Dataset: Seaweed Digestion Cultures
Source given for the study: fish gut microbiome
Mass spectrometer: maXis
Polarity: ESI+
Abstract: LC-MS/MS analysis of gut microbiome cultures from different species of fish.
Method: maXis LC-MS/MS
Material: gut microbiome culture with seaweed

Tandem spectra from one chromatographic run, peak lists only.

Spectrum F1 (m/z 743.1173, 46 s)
peak 105.072 I=138
peak 122.098 I=151
peak 540.007 I=25
peak 622.028 I=999
peak 623.030 I=140
peak 624.035 I=25

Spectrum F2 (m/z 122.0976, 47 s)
peak 77.040 I=589
peak 79.056 I=336
peak 80.059 I=59
peak 95.048 I=123
peak 103.056 I=594
peak 104.061 I=84
peak 105.046 I=391
peak 105.071 I=999
peak 106.048 I=50
peak 106.074 I=131

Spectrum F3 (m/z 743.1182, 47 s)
peak 105.071 I=139
peak 106.075 I=24
peak 122.098 I=153
peak 540.005 I=26
peak 622.028 I=999
peak 623.033 I=147

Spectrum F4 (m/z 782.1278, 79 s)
peak 144.082 I=999
peak 145.087 I=127
peak 161.108 I=166
peak 622.028 I=162
peak 623.034 I=25

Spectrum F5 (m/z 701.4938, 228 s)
peak 644.016 I=19
peak 701.495 I=999

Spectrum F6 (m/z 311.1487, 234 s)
peak 92.051 I=169
peak 93.058 I=22
peak 108.046 I=342
peak 109.049 I=26
peak 125.058 I=28
peak 127.051 I=32
peak 141.054 I=28
peak 154.062 I=80
peak 155.070 I=63
peak 156.012 I=381
peak 156.077 I=999
peak 157.016 I=23
peak 157.081 I=55
peak 173.059 I=84
peak 218.024 I=87
peak 230.081 I=39
peak 245.104 I=134

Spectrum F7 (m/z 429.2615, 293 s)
peak 165.052 I=21
peak 429.261 I=999

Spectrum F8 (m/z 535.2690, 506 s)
peak 123.043 I=61
peak 165.095 I=22
peak 177.089 I=31
peak 207.033 I=22
peak 216.922 I=27
peak 221.082 I=22
peak 223.065 I=100
peak 224.068 I=27
peak 225.046 I=44
peak 226.044 I=39
peak 237.111 I=29
peak 266.999 I=107
peak 281.052 I=30
peak 282.283 I=28
peak 285.011 I=123
peak 286.014 I=44
peak 287.008 I=20
peak 291.158 I=20
peak 293.136 I=21
peak 299.062 I=129
peak 300.064 I=21
peak 307.152 I=37
peak 355.070 I=224
peak 356.069 I=25
peak 357.072 I=27
peak 371.103 I=54
peak 433.204 I=50
peak 435.250 I=60
peak 436.261 I=23
peak 447.217 I=48
peak 448.223 I=39
peak 506.227 I=42
peak 507.282 I=84
peak 508.274 I=45
peak 533.374 I=23
peak 535.271 I=999

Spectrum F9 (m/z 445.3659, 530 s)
peak 124.046 I=99
peak 197.080 I=87
peak 209.083 I=55
peak 237.111 I=64
peak 277.145 I=69
peak 283.119 I=70
peak 443.350 I=102
peak 445.365 I=999

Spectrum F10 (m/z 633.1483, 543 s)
peak 99.048 I=31
peak 103.013 I=34
peak 123.044 I=78
peak 124.048 I=31
peak 137.058 I=68
peak 139.076 I=44
peak 151.072 I=31
peak 179.069 I=41
peak 193.086 I=52
peak 195.100 I=59
peak 197.080 I=40
peak 200.950 I=49
peak 201.055 I=31
peak 206.895 I=57
peak 207.100 I=40
peak 209.081 I=34
peak 211.096 I=41
peak 213.113 I=30
peak 226.949 I=30
peak 237.110 I=42
peak 258.824 I=33
peak 279.154 I=32
peak 283.119 I=33
peak 293.136 I=45
peak 295.115 I=30
peak 295.155 I=42
peak 309.171 I=34
peak 311.150 I=42
peak 337.165 I=29
peak 347.190 I=36
peak 431.356 I=33
peak 461.361 I=30
peak 630.504 I=32
peak 631.320 I=40
peak 631.481 I=72
peak 633.150 I=999

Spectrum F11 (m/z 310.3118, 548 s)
peak 83.086 I=485
peak 88.078 I=403
peak 93.069 I=373
peak 97.102 I=597
peak 100.076 I=451
peak 102.091 I=548
peak 109.102 I=446
peak 114.091 I=393
peak 116.107 I=553
peak 121.104 I=694
peak 123.042 I=524
peak 135.118 I=441
peak 169.048 I=519
peak 181.085 I=563
peak 184.893 I=621
peak 195.099 I=504
peak 209.078 I=626
peak 235.092 I=398
peak 237.111 I=514
peak 250.114 I=504
peak 251.091 I=524
peak 251.124 I=999
peak 253.099 I=369
peak 308.161 I=412
peak 310.308 I=373

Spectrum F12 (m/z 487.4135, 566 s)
peak 80.949 I=49
peak 90.976 I=24
peak 93.073 I=26
peak 123.042 I=63
peak 124.050 I=31
peak 137.058 I=49
peak 138.910 I=31
peak 179.067 I=40
peak 181.087 I=40
peak 184.888 I=38
peak 196.863 I=56
peak 197.076 I=29
peak 203.103 I=24
peak 207.098 I=23
peak 209.079 I=69
peak 221.113 I=31
peak 223.098 I=58
peak 226.955 I=27
peak 239.124 I=28
peak 242.848 I=61
peak 251.127 I=39
peak 263.127 I=48
peak 283.119 I=27
peak 485.396 I=75
peak 485.496 I=23
peak 487.412 I=999

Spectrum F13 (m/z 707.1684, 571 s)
peak 80.949 I=8
peak 123.042 I=22
peak 124.047 I=7
peak 132.989 I=9
peak 137.059 I=12
peak 164.083 I=7
peak 181.084 I=20
peak 193.083 I=8
peak 195.099 I=17
peak 197.075 I=14
peak 208.891 I=10
peak 209.079 I=15
peak 216.921 I=12
peak 226.952 I=8
peak 235.130 I=17
peak 237.108 I=12
peak 249.110 I=8
peak 251.127 I=8
peak 253.107 I=12
peak 265.104 I=9
peak 267.118 I=7
peak 277.142 I=7
peak 285.016 I=6
peak 285.129 I=9
peak 293.138 I=14
peak 307.152 I=9
peak 309.130 I=10
peak 323.147 I=7
peak 327.142 I=10
peak 335.180 I=6
peak 355.069 I=7
peak 356.071 I=10
peak 357.068 I=11
peak 373.102 I=8
peak 705.552 I=8
peak 707.169 I=999

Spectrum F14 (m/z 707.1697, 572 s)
peak 121.066 I=20
peak 123.043 I=58
peak 137.058 I=36
peak 149.058 I=21
peak 153.052 I=28
peak 159.038 I=22
peak 181.086 I=24
peak 184.885 I=26
peak 195.100 I=55
peak 197.079 I=50
peak 206.892 I=24
peak 209.079 I=19
peak 210.086 I=21
peak 216.923 I=34
peak 237.111 I=67
peak 247.126 I=20
peak 251.129 I=22
peak 255.121 I=20
peak 256.826 I=22
peak 263.129 I=31
peak 269.135 I=22
peak 271.122 I=25
peak 279.122 I=29
peak 295.151 I=49
peak 307.150 I=22
peak 309.166 I=29
peak 311.149 I=35
peak 345.156 I=28
peak 351.178 I=32
peak 367.175 I=30
peak 369.190 I=32
peak 379.176 I=21
peak 399.202 I=25
peak 705.455 I=21
peak 705.531 I=27
peak 707.168 I=999

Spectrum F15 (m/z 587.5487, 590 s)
peak 121.065 I=17
peak 123.042 I=47
peak 137.058 I=46
peak 163.075 I=18
peak 165.093 I=14
peak 177.090 I=18
peak 179.069 I=23
peak 179.104 I=14
peak 191.070 I=14
peak 193.084 I=14
peak 195.100 I=32
peak 197.082 I=29
peak 200.953 I=12
peak 205.083 I=13
peak 206.893 I=18
peak 207.096 I=11
peak 208.893 I=11
peak 209.080 I=37
peak 211.093 I=34
peak 216.923 I=35
peak 221.117 I=26
peak 223.094 I=18
peak 235.126 I=11
peak 237.110 I=32
peak 249.116 I=13
peak 251.126 I=30
peak 267.120 I=17
peak 295.118 I=13
peak 295.151 I=13
peak 307.150 I=13
peak 311.152 I=11
peak 327.150 I=12
peak 375.314 I=11
peak 527.446 I=12
peak 585.483 I=67
peak 587.549 I=999

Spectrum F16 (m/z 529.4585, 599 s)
peak 123.043 I=81
peak 132.988 I=19
peak 137.058 I=56
peak 163.075 I=22
peak 165.051 I=36
peak 167.034 I=17
peak 179.067 I=21
peak 181.083 I=38
peak 191.070 I=26
peak 193.083 I=32
peak 195.100 I=21
peak 197.078 I=50
peak 200.956 I=19
peak 205.085 I=14
peak 206.894 I=14
peak 209.080 I=50
peak 210.084 I=14
peak 211.096 I=29
peak 216.922 I=22
peak 223.097 I=19
peak 237.111 I=34
peak 238.126 I=14
peak 251.139 I=16
peak 253.104 I=17
peak 253.146 I=14
peak 265.109 I=18
peak 267.124 I=18
peak 295.112 I=16
peak 295.151 I=25
peak 313.148 I=15
peak 351.167 I=14
peak 526.300 I=14
peak 527.261 I=22
peak 527.359 I=16
peak 527.445 I=132
peak 529.458 I=999

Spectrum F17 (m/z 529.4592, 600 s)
peak 123.042 I=294
peak 137.059 I=124
peak 139.074 I=59
peak 165.054 I=53
peak 165.088 I=43
peak 179.069 I=66
peak 179.106 I=69
peak 181.084 I=92
peak 195.100 I=103
peak 197.081 I=124
peak 205.085 I=79
peak 209.081 I=95
peak 211.095 I=111
peak 216.925 I=65
peak 221.116 I=44
peak 223.097 I=60
peak 237.111 I=113
peak 251.090 I=69
peak 253.107 I=72
peak 265.108 I=66
peak 267.120 I=83
peak 269.140 I=52
peak 271.114 I=63
peak 283.117 I=51
peak 283.267 I=69
peak 293.136 I=48
peak 295.153 I=63
peak 311.149 I=63
peak 351.135 I=53
peak 381.194 I=45
peak 473.394 I=46
peak 527.245 I=77
peak 527.292 I=61
peak 527.321 I=59
peak 527.440 I=158
peak 529.458 I=999

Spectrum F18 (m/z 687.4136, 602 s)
peak 123.043 I=239
peak 139.078 I=62
peak 153.050 I=80
peak 181.085 I=113
peak 193.084 I=122
peak 195.102 I=167
peak 197.080 I=135
peak 206.896 I=49
peak 209.082 I=139
peak 211.094 I=66
peak 223.096 I=129
peak 235.133 I=53
peak 237.111 I=120
peak 251.089 I=64
peak 251.122 I=92
peak 253.100 I=95
peak 267.123 I=67
peak 295.153 I=86
peak 311.149 I=58
peak 312.144 I=51
peak 323.146 I=67
peak 325.164 I=58
peak 327.141 I=64
peak 369.186 I=58
peak 383.170 I=57
peak 385.183 I=55
peak 391.204 I=50
peak 397.181 I=68
peak 437.205 I=58
peak 627.527 I=64
peak 684.365 I=65
peak 684.559 I=83
peak 685.346 I=119
peak 685.436 I=541
peak 685.573 I=218
peak 687.418 I=999

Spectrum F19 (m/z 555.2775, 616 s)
peak 80.950 I=152
peak 121.063 I=152
peak 123.043 I=999
peak 137.057 I=189
peak 151.075 I=243
peak 165.054 I=157
peak 177.090 I=199
peak 179.067 I=198
peak 179.101 I=229
peak 181.084 I=438
peak 193.085 I=411
peak 195.099 I=500
peak 209.081 I=258
peak 211.094 I=347
peak 221.115 I=272
peak 223.095 I=353
peak 235.132 I=267
peak 237.111 I=536
peak 251.128 I=206
peak 253.106 I=254
peak 265.106 I=253
peak 267.121 I=213
peak 277.139 I=253
peak 279.160 I=182
peak 293.134 I=166
peak 295.150 I=257
peak 307.155 I=175
peak 309.134 I=157
peak 309.169 I=154
peak 311.145 I=260
peak 329.151 I=154
peak 425.212 I=161
peak 437.204 I=154
peak 552.633 I=205
peak 553.289 I=518
peak 555.277 I=333

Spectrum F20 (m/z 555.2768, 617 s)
peak 123.044 I=999
peak 137.057 I=431
peak 163.074 I=280
peak 165.051 I=183
peak 177.090 I=314
peak 179.069 I=492
peak 179.105 I=217
peak 181.086 I=698
peak 193.085 I=513
peak 195.064 I=204
peak 195.098 I=514
peak 197.081 I=545
peak 207.098 I=210
peak 209.081 I=409
peak 211.094 I=181
peak 221.076 I=198
peak 221.115 I=235
peak 223.094 I=296
peak 237.109 I=727
peak 238.112 I=288
peak 239.092 I=254
peak 239.127 I=268
peak 251.127 I=344
peak 253.106 I=364
peak 267.117 I=426
peak 271.116 I=243
peak 277.143 I=209
peak 279.121 I=275
peak 281.143 I=229
peak 293.174 I=207
peak 295.151 I=325
peak 307.154 I=211
peak 309.131 I=224
peak 309.168 I=280
peak 311.147 I=372
peak 553.287 I=615

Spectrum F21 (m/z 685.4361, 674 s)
peak 685.436 I=999

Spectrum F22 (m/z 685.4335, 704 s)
peak 123.042 I=80
peak 132.986 I=27
peak 137.057 I=38
peak 158.966 I=77
peak 163.077 I=29
peak 179.069 I=37
peak 181.085 I=26
peak 195.099 I=51
peak 197.079 I=70
peak 209.079 I=36
peak 216.922 I=65
peak 218.922 I=31
peak 223.094 I=41
peak 226.952 I=102
peak 235.131 I=40
peak 237.111 I=83
peak 238.116 I=27
peak 239.087 I=25
peak 251.127 I=26
peak 253.107 I=33
peak 253.134 I=26
peak 265.104 I=39
peak 267.121 I=28
peak 293.138 I=25
peak 295.150 I=33
peak 309.133 I=33
peak 311.145 I=37
peak 323.142 I=30
peak 337.165 I=34
peak 339.137 I=27
peak 367.172 I=28
peak 383.167 I=26
peak 425.213 I=27
peak 683.327 I=32
peak 683.626 I=61
peak 685.435 I=999

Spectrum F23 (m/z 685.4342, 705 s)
peak 121.064 I=29
peak 123.042 I=122
peak 137.057 I=56
peak 158.963 I=33
peak 163.073 I=34
peak 179.069 I=31
peak 181.083 I=33
peak 193.083 I=47
peak 195.099 I=71
peak 197.079 I=50
peak 207.096 I=25
peak 209.079 I=67
peak 211.093 I=31
peak 216.923 I=87
peak 218.920 I=50
peak 221.116 I=39
peak 223.095 I=27
peak 226.952 I=75
peak 237.108 I=59
peak 238.111 I=31
peak 251.126 I=48
peak 253.105 I=51
peak 255.124 I=38
peak 267.120 I=44
peak 279.118 I=29
peak 281.139 I=25
peak 293.132 I=25
peak 293.173 I=25
peak 295.155 I=39
peak 311.146 I=43
peak 323.146 I=50
peak 337.162 I=28
peak 367.173 I=25
peak 683.346 I=33
peak 683.627 I=102
peak 685.435 I=999

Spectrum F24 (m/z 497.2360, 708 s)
peak 90.978 I=376
peak 121.065 I=165
peak 123.042 I=556
peak 137.058 I=320
peak 158.965 I=999
peak 163.074 I=176
peak 177.090 I=234
peak 179.068 I=337
peak 179.106 I=133
peak 181.084 I=489
peak 193.085 I=284
peak 195.063 I=148
peak 195.102 I=290
peak 197.080 I=304
peak 209.077 I=182
peak 219.097 I=112
peak 221.115 I=202
peak 223.094 I=238
peak 226.952 I=878
peak 235.132 I=231
peak 237.112 I=541
peak 239.091 I=112
peak 251.127 I=145
peak 253.106 I=322
peak 265.105 I=137
peak 267.120 I=210
peak 293.137 I=131
peak 295.155 I=212
peak 311.145 I=169
peak 325.165 I=134
peak 365.159 I=113
peak 494.235 I=138
peak 494.568 I=231
peak 495.256 I=477
peak 495.568 I=148
peak 497.236 I=257

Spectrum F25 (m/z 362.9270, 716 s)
peak 90.979 I=999
peak 91.055 I=65
peak 123.041 I=94
peak 137.058 I=124
peak 158.965 I=792
peak 163.074 I=77
peak 177.090 I=106
peak 179.065 I=57
peak 181.083 I=122
peak 191.070 I=59
peak 193.086 I=119
peak 207.099 I=56
peak 219.101 I=88
peak 223.098 I=68
peak 226.954 I=394
peak 235.095 I=70
peak 235.130 I=103
peak 237.110 I=115
peak 249.106 I=70
peak 261.109 I=63
peak 275.162 I=62
peak 277.138 I=90
peak 291.164 I=65
peak 295.116 I=152
peak 295.152 I=74
peak 297.128 I=60
peak 305.137 I=84
peak 305.169 I=73
peak 305.205 I=67
peak 307.154 I=196
peak 317.168 I=77
peak 319.152 I=56
peak 361.152 I=186
peak 361.201 I=86
peak 361.236 I=139
peak 361.273 I=133

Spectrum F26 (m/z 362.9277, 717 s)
peak 90.978 I=999
peak 121.063 I=124
peak 132.987 I=94
peak 136.054 I=54
peak 137.060 I=83
peak 151.071 I=55
peak 158.965 I=623
peak 163.077 I=50
peak 181.087 I=105
peak 191.069 I=119
peak 193.084 I=167
peak 195.098 I=84
peak 203.103 I=56
peak 209.082 I=88
peak 219.101 I=116
peak 221.080 I=62
peak 223.096 I=111
peak 226.954 I=174
peak 235.092 I=74
peak 237.109 I=53
peak 249.111 I=105
peak 249.144 I=48
peak 275.166 I=56
peak 293.136 I=51
peak 295.118 I=68
peak 295.155 I=78
peak 302.164 I=48
peak 305.140 I=84
peak 305.173 I=56
peak 305.209 I=90
peak 307.117 I=130
peak 307.153 I=198
peak 317.175 I=60
peak 361.149 I=139
peak 361.207 I=51
peak 361.234 I=108

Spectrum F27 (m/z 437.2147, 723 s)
peak 90.978 I=515
peak 121.063 I=479
peak 123.042 I=467
peak 137.058 I=264
peak 153.056 I=205
peak 162.999 I=707
peak 163.072 I=397
peak 175.034 I=205
peak 177.091 I=271
peak 179.069 I=239
peak 181.087 I=338
peak 184.890 I=383
peak 193.083 I=465
peak 195.100 I=300
peak 197.080 I=377
peak 209.080 I=506
peak 211.096 I=247
peak 219.095 I=210
peak 220.144 I=208
peak 221.117 I=266
peak 235.129 I=244
peak 237.112 I=460
peak 251.127 I=368
peak 253.103 I=203
peak 263.130 I=280
peak 265.107 I=220
peak 265.145 I=218
peak 267.120 I=327
peak 277.146 I=303
peak 291.159 I=290
peak 295.154 I=228
peak 307.154 I=242
peak 367.182 I=286
peak 377.202 I=225
peak 379.168 I=339
peak 435.217 I=999
